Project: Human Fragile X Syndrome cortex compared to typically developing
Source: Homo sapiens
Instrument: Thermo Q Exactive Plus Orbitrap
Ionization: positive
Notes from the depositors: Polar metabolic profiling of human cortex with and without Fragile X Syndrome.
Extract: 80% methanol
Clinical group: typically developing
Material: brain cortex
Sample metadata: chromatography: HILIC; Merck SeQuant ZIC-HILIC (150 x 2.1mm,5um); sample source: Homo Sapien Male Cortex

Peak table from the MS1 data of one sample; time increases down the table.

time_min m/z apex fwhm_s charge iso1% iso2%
12.95 158.083 1.1e5 23 - - -
12.95 316.284 8.6e4 10 - - -
12.95 99.092 7.3e4 7 - - -
12.95 83.086 6.6e4 12 - - -
12.95 84.012 6.4e4 10 - - -
12.98 650.975 1.0e5 12 - - -
12.98 114.128 8.2e4 20 - - -
12.98 220.925 7.9e4 12 - - -
13.00 142.948 1.0e5 20 - - -
13.00 124.041 8.7e4 22 - - -
13.03 884.735 2.5e5 20 - - -
13.03 840.449 1.7e5 7 - - -
13.03 934.107 1.5e5 35 - - -
13.03 179.126 9.3e4 58 - - -
13.03 148.097 8.4e4 19 - - -
13.03 161.096 6.7e4 12 - - -
13.03 111.056 6.7e4 20 - - -
13.05 933.885 3.4e5 23 - - -
13.05 779.700 1.3e5 16 - - -
13.05 129.084 9.7e4 20 - - -
13.08 884.681 3.7e5 7 - - -
13.08 131.101 8.0e4 25 - - -
13.08 373.321 7.3e4 20 - - -
13.12 884.577 3.7e5 13 - - -
13.12 238.115 1.7e5 25 - - -
13.12 884.946 1.6e5 10 - - -
13.12 159.096 1.3e5 29 - - -
13.12 175.133 1.3e5 13 - - -
13.12 840.546 9.2e4 19 - - -
13.12 171.100 8.0e4 19 - - -
13.15 175.111 7.3e5 16 - - -
13.15 933.829 5.5e5 7 - - -
13.15 114.103 1.8e5 25 - - -
13.15 177.126 1.2e5 19 - - -
13.17 175.125 5.6e5 28 - - -
13.17 933.551 2.3e5 25 - - -
13.17 714.475 2.0e5 10 2 101 -
13.17 175.106 1.8e5 20 - - -
13.17 175.102 1.3e5 19 - - -
13.17 219.070 9.1e4 12 - - -
